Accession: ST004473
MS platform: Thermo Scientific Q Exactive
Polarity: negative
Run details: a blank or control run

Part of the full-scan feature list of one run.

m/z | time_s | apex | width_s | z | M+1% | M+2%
141.069 | 1026 | 8.1e6 | 3 | - | - | -
140.963 | 1026 | 9.6e6 | 4 | 1 | 4 | -
140.954 | 1026 | 2.8e6 | 3 | - | - | -
450.980 | 1027 | 2.1e6 | 19 | - | - | -
223.127 | 1027 | 1.4e6 | 6 | - | - | -
282.958 | 1027 | 5.7e6 | 58 | - | - | -
142.996 | 1027 | 4.5e6 | 3 | 1 | 5 | -
141.081 | 1027 | 3.0e6 | 6 | - | - | -
328.984 | 1028 | 8.4e6 | 25 | - | - | -
364.961 | 1028 | 4.0e6 | 53 | - | - | -
78.959 | 1028 | 1.8e6 | 4 | - | - | -
140.963 | 1029 | 1.2e7 | 3 | 1 | 4 | -
179.038 | 1029 | 8.0e6 | 12 | 1 | 6 | 5
143.991 | 1029 | 3.6e6 | 12 | - | - | -
222.913 | 1029 | 1.7e6 | 4 | 1 | 6 | -
140.953 | 1029 | 3.8e6 | 2 | - | - | -
141.073 | 1029 | 2.9e6 | 2 | - | - | -
181.009 | 1029 | 2.9e7 | 58 | - | - | -
119.017 | 1029 | 6.7e6 | 11 | - | - | -
142.996 | 1029 | 4.7e6 | 50 | - | - | -
89.024 | 1029 | 1.6e6 | 5 | - | - | -
116.972 | 1030 | 1.9e6 | 5 | - | - | -
141.070 | 1031 | 1.4e7 | 6 | 1 | 5 | -
140.954 | 1031 | 4.2e6 | 3 | 1 | 5 | -
532.982 | 1031 | 1.8e6 | 30 | - | - | -
78.959 | 1032 | 1.6e6 | 6 | - | - | -
223.127 | 1032 | 2.0e6 | 6 | - | - | -
680.958 | 1032 | 1.6e6 | 32 | - | - | -
598.955 | 1032 | 1.2e6 | 15 | - | - | -
141.071 | 1033 | 1.3e7 | 2 | - | - | -
305.194 | 1033 | 1.6e6 | 6 | 1 | 7 | -
141.080 | 1034 | 3.8e6 | 5 | - | - | -
141.072 | 1034 | 1.1e7 | 2 | - | - | -
410.987 | 1035 | 1.1e7 | 48 | - | - | -
223.123 | 1035 | 1.7e6 | 6 | - | - | -
305.189 | 1035 | 1.4e6 | 6 | - | - | -
140.953 | 1036 | 4.4e6 | 6 | - | - | -
586.974 | 1036 | 1.8e6 | 29 | - | - | -
658.976 | 1036 | 1.3e6 | 33 | - | - | -
263.013 | 1036 | 3.0e7 | 51 | - | - | -
342.979 | 1037 | 1.6e6 | 55 | - | - | -
614.986 | 1037 | 1.8e6 | 41 | - | - | -
182.013 | 1037 | 1.3e6 | 57 | - | - | -
346.019 | 1037 | 2.8e6 | 45 | - | - | -
512.986 | 1038 | 1.3e6 | 11 | - | - | -
116.972 | 1039 | 2.0e6 | 8 | - | - | -
264.016 | 1039 | 2.4e6 | 50 | - | - | -
127.997 | 1039 | 1.7e6 | 17 | - | - | -
140.964 | 1040 | 1.6e7 | 8 | - | - | -
222.914 | 1040 | 2.6e6 | 14 | - | - | -
304.854 | 1040 | 2.3e6 | 13 | - | - | -
762.962 | 1040 | 1.4e6 | 27 | - | - | -
510.025 | 1040 | 1.2e6 | 39 | - | - | -
627.976 | 1040 | 2.0e6 | 30 | 2 | 40 | -
141.070 | 1040 | 1.2e7 | 4 | - | - | -
545.972 | 1040 | 1.4e6 | 24 | - | - | -
696.989 | 1040 | 1.4e6 | 31 | - | - | -
78.959 | 1040 | 1.3e6 | 5 | - | - | -
386.785 | 1041 | 1.3e6 | 13 | - | - | -
119.017 | 1041 | 3.7e6 | 5 | - | - | -
140.964 | 1042 | 1.6e7 | 4 | 1 | 5 | -
119.017 | 1043 | 3.2e6 | 2 | - | - | -
345.016 | 1044 | 3.0e7 | 47 | - | - | -
492.990 | 1044 | 1.0e7 | 44 | - | - | -
446.964 | 1044 | 2.8e6 | 49 | - | - | -
750.980 | 1044 | 1.8e6 | 30 | - | - | -
844.964 | 1044 | 1.5e6 | 33 | - | - | -
553.988 | 1044 | 1.5e6 | 33 | - | - | -
594.990 | 1044 | 1.3e6 | 19 | - | - | -
534.493 | 1044 | 1.2e6 | 16 | - | - | -
305.193 | 1045 | 2.5e6 | 12 | 1 | 7 | -
387.269 | 1045 | 1.4e6 | 12 | 1 | 8 | -
291.008 | 1045 | 1.3e6 | 40 | - | - | -
141.070 | 1045 | 1.7e7 | 4 | 1 | 4 | -
141.080 | 1045 | 5.0e6 | 3 | - | - | -
223.126 | 1045 | 2.8e6 | 12 | 1 | 5 | -
127.001 | 1047 | 3.9e6 | 50 | - | - | -
127.997 | 1047 | 1.7e6 | 16 | - | - | -
528.967 | 1047 | 2.3e6 | 45 | - | - | -
610.970 | 1047 | 1.4e6 | 41 | - | - | -
140.963 | 1047 | 1.7e7 | 7 | - | - | -
222.914 | 1047 | 2.9e6 | 9 | - | - | -
668.977 | 1047 | 2.0e6 | 36 | - | - | -
116.972 | 1048 | 2.1e6 | 30 | - | - | -
140.951 | 1049 | 3.0e6 | 6 | - | - | -
140.953 | 1049 | 5.0e6 | 13 | - | - | -
427.019 | 1049 | 1.6e7 | 44 | - | - | -
304.854 | 1049 | 2.6e6 | 9 | - | - | -
386.784 | 1049 | 1.5e6 | 9 | 1 | 8 | -
791.982 | 1050 | 1.6e6 | 21 | 1 | 27 | -
574.994 | 1050 | 1.5e7 | 38 | - | - | -
509.021 | 1050 | 7.9e6 | 42 | - | - | -
141.081 | 1050 | 4.8e6 | 5 | - | - | -
141.071 | 1050 | 1.3e7 | 2 | - | - | -
493.995 | 1051 | 1.4e6 | 43 | - | - | -
739.501 | 1053 | 1.3e6 | 24 | - | - | -
141.070 | 1054 | 1.7e7 | 4 | 1 | 5 | -
223.127 | 1054 | 2.8e6 | 6 | 1 | 5 | -
305.194 | 1054 | 2.6e6 | 6 | 1 | 8 | -
740.003 | 1054 | 2.4e6 | 34 | - | - | -
